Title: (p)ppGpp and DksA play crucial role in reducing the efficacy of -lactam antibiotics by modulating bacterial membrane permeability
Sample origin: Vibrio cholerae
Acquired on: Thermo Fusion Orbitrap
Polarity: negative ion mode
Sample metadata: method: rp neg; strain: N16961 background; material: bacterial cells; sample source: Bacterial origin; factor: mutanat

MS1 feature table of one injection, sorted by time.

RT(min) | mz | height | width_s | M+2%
3.92 | 186.9340 | 3.8e3 | 16 | -
3.92 | 357.8729 | 3.3e3 | 21 | -
3.92 | 90.9525 | 2.7e3 | 16 | -
3.95 | 173.9261 | 1.1e4 | 156 | -
3.95 | 593.1563 | 1.0e4 | 11 | -
3.95 | 94.9948 | 4.4e3 | 53 | -
3.95 | 204.9567 | 4.1e3 | 9 | -
3.95 | 199.0976 | 3.9e3 | 18 | -
3.98 | 376.0666 | 2.6e4 | 7 | -
3.98 | 231.8713 | 1.1e4 | 213 | -
3.98 | 90.7737 | 4.7e3 | 28 | -
3.98 | 127.0016 | 3.0e3 | 25 | -
4.00 | 200.0565 | 3.1e4 | 7 | -
4.00 | 575.5997 | 1.8e4 | 9 | -
4.00 | 500.0959 | 6.5e3 | 12 | -
4.00 | 224.9088 | 6.1e3 | 65 | -
4.00 | 76.0119 | 2.9e3 | 50 | -
4.03 | 630.1173 | 5.9e3 | 19 | -
4.03 | 153.8684 | 4.9e3 | 39 | -
4.03 | 179.9811 | 4.4e3 | 25 | -
4.03 | 102.9334 | 4.1e3 | 44 | -
4.03 | 113.9260 | 3.8e3 | 35 | -
4.03 | 900.1570 | 3.5e3 | 11 | -
4.03 | 235.9089 | 3.3e3 | 11 | -
4.06 | 360.1415 | 2.2e4 | 7 | -
4.06 | 335.8912 | 2.0e4 | 299 | -
4.06 | 325.8623 | 1.4e4 | 330 | -
4.06 | 467.0914 | 1.3e4 | 7 | -
4.06 | 878.1756 | 1.1e4 | 16 | -
4.06 | 90.9955 | 8.4e3 | 16 | -
4.06 | 456.8788 | 4.9e3 | 62 | -
4.06 | 263.8558 | 3.9e3 | 35 | -
4.06 | 101.9336 | 3.8e3 | 39 | -
4.06 | 157.8628 | 3.3e3 | 16 | -
4.06 | 146.9877 | 3.0e3 | 16 | -
4.06 | 185.1183 | 3.0e3 | 21 | -
4.09 | 91.2349 | 6.1e3 | 23 | -
4.09 | 94.9249 | 5.4e3 | 117 | -
4.09 | 361.8723 | 5.0e3 | 19 | -
4.09 | 158.8466 | 4.8e3 | 127 | -
4.09 | 224.8270 | 4.0e3 | 21 | -
4.09 | 479.8689 | 3.2e3 | 25 | -
4.09 | 244.9856 | 3.1e3 | 9 | -
4.09 | 146.9828 | 3.1e3 | 16 | -
4.12 | 466.0870 | 2.0e4 | 7 | -
4.12 | 232.9319 | 1.2e4 | 196 | -
4.12 | 149.0243 | 5.3e3 | 104 | -
4.12 | 365.8886 | 5.0e3 | 14 | -
4.12 | 488.8288 | 4.5e3 | 11 | -
4.12 | 147.9700 | 3.8e3 | 18 | -
4.12 | 375.8439 | 3.7e3 | 12 | -
4.12 | 269.8379 | 3.6e3 | 12 | -
4.15 | 147.0120 | 1.3e4 | 9 | -
4.15 | 102.9486 | 9.9e3 | 167 | -
4.15 | 136.8630 | 7.7e3 | 12 | -
4.15 | 662.2166 | 6.5e3 | 7 | -
4.15 | 90.7730 | 6.1e3 | 90 | -
4.15 | 222.9503 | 4.5e3 | 12 | -
4.15 | 196.9439 | 4.4e3 | 18 | -
4.15 | 174.8286 | 4.4e3 | 7 | -
4.15 | 118.9924 | 4.1e3 | 16 | -
4.15 | 204.9246 | 3.6e3 | 12 | -
4.18 | 91.0144 | 1.7e4 | 25 | -
4.18 | 208.9364 | 6.7e3 | 30 | -
4.18 | 492.8054 | 3.8e3 | 16 | -
4.18 | 391.8969 | 3.8e3 | 14 | -
4.18 | 228.9635 | 3.6e3 | 23 | -
4.21 | 146.9233 | 2.1e4 | 137 | -
4.21 | 112.9991 | 1.9e4 | 156 | -
4.21 | 560.6468 | 1.9e4 | 7 | -
4.21 | 511.8530 | 5.5e3 | 78 | -
4.21 | 537.9005 | 3.6e3 | 14 | -
4.21 | 325.9064 | 3.4e3 | 12 | -
4.21 | 246.9653 | 3.4e3 | 18 | -
4.21 | 330.8993 | 3.3e3 | 12 | -
4.21 | 288.9366 | 2.8e3 | 14 | -
4.24 | 299.9193 | 1.6e4 | 481 | -
4.24 | 615.1119 | 1.6e4 | 9 | -
4.24 | 349.0266 | 9.4e3 | 12 | -
4.24 | 469.9131 | 6.9e3 | 18 | -
4.24 | 126.8808 | 4.9e3 | 262 | -
4.24 | 156.0301 | 3.2e3 | 18 | -
4.24 | 191.9295 | 3.2e3 | 14 | -
4.24 | 306.9242 | 3.0e3 | 16 | -
4.27 | 599.6471 | 1.7e4 | 11 | -
4.27 | 173.0454 | 4.6e3 | 18 | -
4.27 | 199.8869 | 3.4e3 | 28 | -
4.27 | 365.8495 | 3.3e3 | 16 | -
4.30 | 442.0528 | 1.1e4 | 12 | -
4.30 | 174.8283 | 4.9e3 | 18 | -
4.30 | 271.8350 | 4.8e3 | 27 | -
4.30 | 548.6555 | 4.6e3 | 16 | -
4.30 | 468.5085 | 3.7e3 | 14 | -
4.30 | 133.0141 | 3.4e3 | 11 | -
4.30 | 259.0226 | 3.2e3 | 16 | -
4.30 | 142.9750 | 3.1e3 | 19 | -
4.33 | 628.6369 | 3.5e4 | 7 | -
4.33 | 283.0373 | 3.1e4 | 7 | -
4.33 | 614.6377 | 2.8e4 | 5 | -
4.33 | 315.8335 | 2.4e4 | 57 | -
4.33 | 621.1223 | 2.2e4 | 7 | -
4.33 | 164.8360 | 1.9e4 | 202 | -
4.33 | 317.8306 | 1.7e4 | 23 | -
4.33 | 607.6429 | 1.6e4 | 7 | -
4.33 | 190.0179 | 1.6e4 | 14 | -
4.33 | 634.1136 | 1.3e4 | 7 | -
4.33 | 649.6450 | 1.0e4 | 9 | -
4.33 | 644.1017 | 9.5e3 | 11 | -
4.33 | 644.6482 | 8.2e3 | 11 | -
4.33 | 665.1108 | 7.4e3 | 9 | -
4.33 | 195.8552 | 7.0e3 | 108 | -
4.33 | 112.0402 | 5.5e3 | 14 | -
4.33 | 161.8756 | 4.9e3 | 60 | -
4.33 | 73.0293 | 4.9e3 | 35 | -
4.33 | 136.8929 | 4.0e3 | 51 | -
4.33 | 160.8437 | 3.8e3 | 131 | -
4.36 | 90.9930 | 1.8e4 | 34 | -
4.36 | 191.8550 | 1.0e4 | 80 | -
4.36 | 624.1250 | 9.4e3 | 12 | -
4.36 | 85.0293 | 6.0e3 | 57 | -
4.36 | 177.0404 | 4.0e3 | 35 | -
4.36 | 281.8539 | 3.9e3 | 14 | -
4.36 | 193.9519 | 3.4e3 | 19 | -
4.36 | 329.8492 | 3.4e3 | 44 | -
4.39 | 316.1516 | 3.4e4 | 7 | -
4.39 | 671.1488 | 1.6e4 | 11 | -
4.39 | 91.0144 | 1.5e4 | 25 | -
4.39 | 185.8656 | 6.7e3 | 16 | -
4.42 | 610.6294 | 1.4e4 | 18 | -
4.42 | 158.0458 | 4.7e3 | 34 | -
4.42 | 615.6133 | 4.5e3 | 12 | -
4.42 | 189.8706 | 4.0e3 | 25 | -
4.42 | 136.8944 | 3.7e3 | 16 | -
4.42 | 309.8565 | 3.0e3 | 14 | -
4.45 | 91.0140 | 1.8e4 | 23 | -
4.45 | 668.1176 | 3.8e3 | 14 | -
4.48 | 303.0836 | 2.5e4 | 5 | -
4.48 | 346.1622 | 2.2e4 | 9 | -
4.48 | 587.6664 | 1.8e4 | 9 | -
4.48 | 114.9897 | 7.7e3 | 73 | -
4.48 | 208.9364 | 7.0e3 | 9 | -
4.48 | 141.0192 | 5.0e3 | 19 | -
4.48 | 179.9811 | 4.6e3 | 28 | -
4.48 | 162.9398 | 3.6e3 | 32 | -
4.48 | 475.8375 | 3.6e3 | 27 | -
4.48 | 191.9309 | 3.3e3 | 18 | -
4.48 | 249.9640 | 3.1e3 | 21 | -
4.51 | 523.1196 | 9.3e3 | 7 | -
4.51 | 611.1313 | 7.3e3 | 14 | -
4.51 | 184.9856 | 4.8e3 | 12 | -
4.51 | 207.9761 | 3.1e3 | 11 | -
4.54 | 383.0524 | 3.3e4 | 12 | -
4.54 | 819.0200 | 1.3e4 | 11 | -
4.54 | 470.5635 | 1.2e4 | 9 | -
4.54 | 444.4674 | 1.1e4 | 25 | -
4.54 | 766.1087 | 7.8e3 | 12 | -
4.54 | 340.8996 | 4.9e3 | 48 | -
4.54 | 467.4700 | 4.8e3 | 14 | -
4.54 | 134.9878 | 4.2e3 | 35 | -
4.54 | 148.9389 | 4.2e3 | 12 | -
4.54 | 196.9439 | 4.1e3 | 28 | -
4.57 | 409.5080 | 1.1e4 | 18 | -
4.57 | 217.8501 | 6.5e3 | 149 | -
4.57 | 408.0087 | 5.8e3 | 7 | -
4.57 | 525.6294 | 4.5e3 | 16 | -
4.57 | 94.9948 | 3.9e3 | 23 | -
4.59 | 806.3433 | 2.5e4 | 5 | -
4.59 | 179.0349 | 2.4e4 | 12 | -
4.59 | 98.0245 | 9.0e3 | 137 | -
4.59 | 296.1002 | 5.8e3 | 12 | -
4.59 | 263.9556 | 5.0e3 | 69 | -
4.59 | 199.0976 | 4.5e3 | 16 | -
4.62 | 91.2346 | 6.4e3 | 28 | -
4.62 | 426.0224 | 4.3e3 | 23 | -
4.62 | 418.9158 | 4.0e3 | 23 | -
4.62 | 488.8288 | 3.5e3 | 18 | -
4.62 | 372.9020 | 3.4e3 | 28 | -
4.62 | 605.8882 | 3.3e3 | 14 | -
4.62 | 153.8998 | 3.1e3 | 12 | -
4.62 | 841.0017 | 2.7e3 | 12 | -
4.65 | 604.6643 | 3.6e3 | 18 | -
4.65 | 155.0349 | 3.6e3 | 16 | -
4.65 | 788.0904 | 3.6e3 | 19 | -
4.65 | 222.9498 | 3.3e3 | 27 | -
4.65 | 547.8568 | 3.2e3 | 11 | -
4.68 | 602.6720 | 1.9e4 | 9 | -
4.68 | 524.1713 | 8.7e3 | 7 | -
4.68 | 282.9410 | 4.0e3 | 18 | -
4.68 | 172.9578 | 3.5e3 | 30 | -
4.68 | 159.0074 | 3.3e3 | 37 | -
4.68 | 261.8511 | 3.2e3 | 18 | -
4.68 | 224.9993 | 2.7e3 | 21 | -
4.71 | 663.2273 | 1.1e4 | 11 | -
4.71 | 207.9761 | 3.8e3 | 28 | -
4.71 | 385.8738 | 3.3e3 | 39 | -
4.71 | 250.1451 | 3.1e3 | 34 | -
4.71 | 408.8869 | 2.7e3 | 11 | -
4.74 | 365.8836 | 5.5e3 | 32 | -
4.74 | 344.1078 | 5.3e3 | 11 | -
4.74 | 91.2349 | 5.2e3 | 27 | -
